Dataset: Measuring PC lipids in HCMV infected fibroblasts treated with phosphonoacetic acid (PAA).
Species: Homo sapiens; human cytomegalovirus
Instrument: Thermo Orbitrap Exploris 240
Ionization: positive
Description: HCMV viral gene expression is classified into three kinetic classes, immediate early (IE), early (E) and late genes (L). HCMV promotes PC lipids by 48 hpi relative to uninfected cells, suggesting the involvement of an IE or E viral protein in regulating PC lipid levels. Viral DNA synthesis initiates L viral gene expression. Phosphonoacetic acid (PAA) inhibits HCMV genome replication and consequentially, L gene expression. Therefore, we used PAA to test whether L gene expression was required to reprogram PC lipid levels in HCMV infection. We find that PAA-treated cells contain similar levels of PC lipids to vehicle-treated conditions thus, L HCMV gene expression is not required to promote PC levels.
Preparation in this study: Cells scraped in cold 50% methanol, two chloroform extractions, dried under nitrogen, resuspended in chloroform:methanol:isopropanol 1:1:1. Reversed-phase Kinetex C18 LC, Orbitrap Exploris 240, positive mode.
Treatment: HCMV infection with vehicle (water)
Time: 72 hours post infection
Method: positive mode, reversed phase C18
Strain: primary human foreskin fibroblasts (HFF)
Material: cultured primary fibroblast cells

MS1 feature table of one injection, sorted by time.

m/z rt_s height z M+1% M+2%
811.6401 530 1.5e5 - - -
842.5902 530 9.1e4 - - -
846.5930 530 9.0e4 - - -
957.6323 530 8.0e4 - - -
681.6863 530 6.6e5 1 50 -
850.6297 530 4.4e5 1 65 -
922.6577 530 3.5e5 1 45 -
1109.6312 530 3.4e5 - - -
660.5691 530 3.4e5 - - -
1034.8721 530 3.0e5 1 76 -
864.7010 530 2.8e5 1 31 -
1245.6064 530 1.7e5 - - -
277.1797 530 1.1e5 - - -
935.6493 530 1.0e5 - - -
735.5720 530 7.7e4 - - -
826.7127 531 7.2e5 - - -
848.6946 531 6.4e5 1 55 -
999.6730 531 1.6e5 - - -
872.6103 531 1.5e5 - - -
868.6044 531 9.9e4 - - -
453.3668 531 9.0e4 - - -
555.5344 532 3.5e5 - - -
642.5666 532 2.9e5 - - -
827.6713 532 2.9e5 - - -
577.5169 532 2.6e5 - - -
537.5221 532 2.5e5 - - -
656.6542 532 1.8e5 - - -
897.6386 532 1.6e5 - - -
1031.6153 532 1.2e5 - - -
989.6303 532 1.0e5 - - -
801.5697 532 7.4e4 - - -
654.3130 532 7.1e4 - - -
1296.2506 533 5.9e5 1 103 46
863.6971 533 4.3e5 - - -
810.6371 533 2.7e5 - - -
439.4620 533 1.2e5 - - -
482.4048 533 1.0e5 - - -
687.2019 533 1.0e5 - - -
763.7286 534 4.6e5 1 64 -
806.5851 534 3.5e5 1 54 -
612.6074 534 2.2e5 1 41 104
918.6942 534 1.5e5 1 80 -
577.4212 534 1.4e5 - - -
350.3779 534 1.3e5 - - -
907.2603 534 9.9e4 - - -
300.0721 534 7.9e4 - - -
614.5717 535 8.3e5 1 45 -
656.6184 535 6.7e5 1 40 -
619.5269 535 5.5e5 1 33 -
684.6497 535 2.7e5 1 60 -
856.6786 535 2.6e5 1 77 -
313.2738 535 2.3e5 - - -
635.5011 535 2.1e5 - - -
1267.1493 535 1.3e5 - - -
811.6032 535 1.2e5 - - -
975.6656 535 1.0e5 - - -
908.2602 535 9.6e4 - - -
698.6652 536 5.7e5 1 52 -
778.5901 536 1.6e5 - - -
591.4367 536 1.2e5 - - -
901.6727 536 1.0e5 - - -
703.5747 536 9.7e4 - - -
852.6473 537 3.4e5 - - -
685.4354 537 1.4e5 - - -
923.6603 537 1.1e5 - - -
873.6416 537 7.3e4 - - -
581.5505 538 2.9e5 1 52 -
563.5397 538 2.7e5 - - -
339.2893 538 1.8e5 - - -
682.6705 538 1.6e5 1 71 -
601.5168 538 9.6e4 - - -
744.5901 538 8.8e4 - - -
654.6394 538 8.6e4 - - -
712.4861 538 7.4e4 - - -
606.6184 539 2.9e5 - - -
603.5326 539 2.5e5 - - -
624.6268 540 5.9e5 1 32 -
669.5426 540 4.5e5 - - -
706.6344 540 4.0e5 1 43 -
748.6812 540 3.8e5 1 53 -
720.6499 540 2.7e5 - - -
341.3050 540 2.1e5 - - -
734.6657 540 1.6e5 - - -
725.7484 540 1.4e5 - - -
685.5168 540 1.3e5 - - -
879.6679 540 1.2e5 - - -
646.6111 540 1.2e5 - - -
867.6650 540 8.8e4 - - -
838.5586 540 8.7e4 - - -
696.6502 541 7.3e5 1 46 -
656.6343 541 6.3e5 1 47 -
710.6656 541 5.4e5 1 56 -
775.7655 541 5.0e5 1 64 -
605.5502 541 4.5e5 1 48 -
696.6261 541 3.6e5 1 58 -
761.7489 541 3.1e5 1 59 -
661.5165 541 2.7e5 1 45 -
668.6548 541 2.7e5 - - -
733.7180 541 2.3e5 1 48 -
747.7337 541 2.1e5 - - -
